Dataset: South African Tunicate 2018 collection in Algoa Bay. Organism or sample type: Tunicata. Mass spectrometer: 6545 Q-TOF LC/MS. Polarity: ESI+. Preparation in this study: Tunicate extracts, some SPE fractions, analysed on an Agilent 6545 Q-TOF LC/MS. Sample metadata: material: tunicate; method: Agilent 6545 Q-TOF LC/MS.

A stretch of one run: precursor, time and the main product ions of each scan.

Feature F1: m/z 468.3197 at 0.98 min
184.0724 1.00
185.0757 0.11
468.3224 0.11
141.0461 0.08
57.0699 0.02
253.2236 0.02
104.1058 0.02
124.9971 0.02
161.0925 0.02
186.0774 0.02
113.0591 0.01
95.0841 0.01
157.0852 0.01
86.0973 0.01
184.0395 0.01
133.0869 0.01
89.0572 0.01
215.0713 0.01
105.1076 0.01
183.1017 0.01
369.0732 0.01
237.1068 0.01
209.0772 0.01
429.8485 0.01

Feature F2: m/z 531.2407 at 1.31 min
123.0424 1.00
211.0934 0.79
137.0569 0.42
181.0836 0.31
151.0719 0.30
179.0669 0.28
133.0864 0.25
527.3354 0.22
416.2193 0.22
138.0603 0.20
498.3060 0.17
121.0610 0.16
85.0632 0.16
327.1391 0.15
195.0993 0.15
341.1509 0.15
198.0774 0.15
456.2057 0.14
180.1048 0.14
176.1033 0.12
197.0764 0.12
516.8306 0.12
516.4305 0.12
342.1918 0.11
506.7798 0.11
320.2179 0.11
372.2903 0.10
235.1151 0.10
300.2891 0.10
369.1904 0.10
271.1137 0.09
277.1817 0.09
401.1806 0.09
219.1244 0.09
193.0861 0.09
402.1796 0.09

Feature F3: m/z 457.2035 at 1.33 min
86.0963 1.00
137.0565 0.81
123.0406 0.34
121.0622 0.20
197.0797 0.13
164.0799 0.10
124.0451 0.10
138.0608 0.08
165.0527 0.06
193.0842 0.06
122.0650 0.05
268.1172 0.05
84.0812 0.05
219.0705 0.04
87.0997 0.04
108.0534 0.04
412.3560 0.04
121.0274 0.04
295.1107 0.04
123.0771 0.04
281.1827 0.04
95.0839 0.04
322.0565 0.04
165.0875 0.03
363.7225 0.03
253.1018 0.03
457.1994 0.03
269.2091 0.03
231.0872 0.03
189.1613 0.03
425.1007 0.03
349.0923 0.03
55.0550 0.03
154.0379 0.03
221.0785 0.02
181.0768 0.02

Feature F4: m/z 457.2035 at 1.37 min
86.0961 1.00
137.0567 0.44
121.0619 0.19
123.0415 0.18
164.0801 0.15
426.1082 0.12
267.1195 0.10
428.1053 0.09
179.0670 0.08
327.1409 0.07
197.0791 0.07
253.1022 0.06
77.0155 0.06
115.0300 0.05
85.0640 0.05
66.0073 0.05
169.0452 0.05
436.1962 0.04
311.1329 0.04
427.1141 0.04
429.1089 0.04
269.0734 0.04
96.0443 0.04
239.1242 0.04
136.0499 0.04
182.0875 0.04
178.0932 0.04
105.0285 0.04
193.1156 0.04
413.7927 0.04
87.0997 0.04
89.0137 0.04
89.0585 0.03
153.0290 0.03
138.0630 0.03
133.0872 0.03

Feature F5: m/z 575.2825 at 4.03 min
575.2815 1.00
89.0590 0.58
150.0622 0.17
567.4296 0.16
559.4426 0.12
125.0937 0.11
185.0773 0.10
199.1242 0.10
101.0590 0.10
308.2675 0.09
524.2874 0.09
318.2257 0.09
561.3044 0.08
178.1147 0.08
229.0493 0.07
381.3540 0.07
504.2102 0.07
507.2422 0.07
320.2272 0.06
76.0490 0.05
220.1658 0.05
545.4464 0.05
186.0815 0.04
532.4020 0.04
182.1537 0.04
414.2917 0.03
560.3174 0.03
216.0845 0.03
335.2554 0.03
546.3942 0.03
460.4141 0.03
538.2875 0.03
544.3918 0.03
225.1945 0.02
560.4979 0.02
97.0268 0.02

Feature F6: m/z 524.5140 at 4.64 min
524.5148 1.00
255.2413 0.63
184.1685 0.31
89.0587 0.20
325.3300 0.10
324.3253 0.09
133.0849 0.08
306.3158 0.08
185.1717 0.06
495.3538 0.06
215.2094 0.05
97.0986 0.05
302.3002 0.05
256.2413 0.05
112.1104 0.05
327.1988 0.04
104.1052 0.04
267.2404 0.04
269.2556 0.04
485.2408 0.04
506.5059 0.03
335.1980 0.03
177.1081 0.03
311.3119 0.03
310.3061 0.03
80.0497 0.03
435.2740 0.03
328.1989 0.02
209.1344 0.02
227.9831 0.02
441.2328 0.02
452.0793 0.02
184.0721 0.02
81.0711 0.02
280.3026 0.02
83.0862 0.02

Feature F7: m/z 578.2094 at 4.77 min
73.0279 1.00
208.1442 0.88
89.0587 0.81
149.0950 0.70
79.0554 0.69
111.1143 0.68
81.0687 0.67
172.1192 0.66
118.0930 0.66
124.9999 0.66
264.1586 0.66
166.1171 0.66
169.1031 0.63
124.1093 0.57
126.0909 0.57
168.0769 0.56
107.0835 0.56
138.1282 0.54
135.0763 0.54
72.0780 0.54
235.0153 0.50
70.0644 0.49
184.0738 0.48
279.2116 0.48
178.1254 0.45
165.0876 0.43
216.1102 0.43
147.1151 0.42
109.1020 0.42
97.0984 0.41
186.0455 0.40
275.9082 0.39
170.1004 0.38
162.0314 0.38
283.2660 0.37
255.1886 0.36

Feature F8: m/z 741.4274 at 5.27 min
165.0900 1.00
741.4281 0.44
166.0924 0.15
221.0157 0.10
429.3746 0.09
680.1968 0.05
198.1371 0.05
97.0993 0.04
128.1516 0.04
57.0713 0.04
199.1292 0.03
71.0847 0.03
664.4677 0.03
180.1056 0.03
87.0442 0.03
350.7714 0.02
430.3803 0.02
675.5685 0.02
724.5291 0.02
371.1299 0.02
179.0062 0.02
724.3483 0.02
526.4936 0.02
431.3753 0.02
732.9012 0.01
272.2625 0.01
641.3305 0.01
468.2863 0.01
417.3085 0.01
153.1626 0.01
197.0119 0.01
710.4113 0.01

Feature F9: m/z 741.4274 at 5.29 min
165.0906 1.00
741.4247 0.40
166.0931 0.12
221.0130 0.05
429.3685 0.04
155.0794 0.03
115.0537 0.03
205.1219 0.03
430.3744 0.03
712.6335 0.03
544.5049 0.02
247.2043 0.02
89.0595 0.02
56.0581 0.02
133.0836 0.02
295.2346 0.02
551.3705 0.02
615.4561 0.02
167.1800 0.02
104.0413 0.02
69.0678 0.01
227.2028 0.01
626.3224 0.01
614.4371 0.01
408.2593 0.01
165.1610 0.01
529.4412 0.01
617.5195 0.01
354.2176 0.01
165.1793 0.01
177.1060 0.01
467.3928 0.01
251.2006 0.01

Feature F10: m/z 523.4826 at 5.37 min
184.1687 1.00
133.0847 0.45
523.4824 0.44
327.2003 0.39
89.0595 0.33
477.4774 0.30
198.1844 0.28
185.1726 0.15
177.1114 0.10
199.1891 0.07
478.4806 0.07
175.0963 0.07
328.2034 0.05
294.3208 0.04
57.0700 0.04
269.1934 0.04
183.9748 0.04
84.0811 0.03
111.0709 0.03
119.0499 0.03
104.1052 0.03
318.3139 0.03
383.3383 0.03
184.1372 0.03
134.0883 0.03
82.0637 0.03
479.4813 0.02
267.2405 0.02
210.0537 0.02
159.0770 0.02
249.1574 0.02
283.1733 0.02
239.1452 0.02
294.1326 0.02
186.1726 0.02
427.2786 0.02

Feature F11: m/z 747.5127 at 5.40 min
747.5122 1.00
422.3008 0.12
516.2492 0.11
585.2379 0.08
199.1206 0.08
61.0579 0.07
673.4728 0.07
221.1354 0.07
171.0565 0.07
467.1550 0.07
707.5708 0.06
186.0623 0.06
446.2621 0.06
173.0374 0.06
373.3889 0.06
717.5563 0.05
630.4765 0.05
349.1964 0.05
309.1676 0.05
733.5699 0.04
731.6042 0.04
588.4839 0.04
113.0553 0.04
590.9468 0.04
560.3403 0.04
702.6599 0.04
579.2696 0.03
704.2036 0.03
220.1146 0.03
195.1219 0.03
213.2181 0.03
163.1123 0.02
715.5826 0.02
309.1906 0.02
389.2803 0.02
582.5181 0.02

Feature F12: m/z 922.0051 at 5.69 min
922.0060 1.00
565.9582 0.60
789.9891 0.48
321.9291 0.23
433.9345 0.23
790.9956 0.20
177.0263 0.18
214.0640 0.17
155.9791 0.16
155.0630 0.16
467.3303 0.16
453.9524 0.15
65.0203 0.14
266.9613 0.14
677.9752 0.13
142.0521 0.13
324.0891 0.13
407.0890 0.12
227.9257 0.12
123.0432 0.10
348.9767 0.10
679.9788 0.10
431.9385 0.10
182.1022 0.09
603.2662 0.09
389.9390 0.08
306.0906 0.08
650.5995 0.08
745.3726 0.08
346.3084 0.08
133.0635 0.07
465.2343 0.07
385.8878 0.07
237.0701 0.07
236.1918 0.07
214.9589 0.07
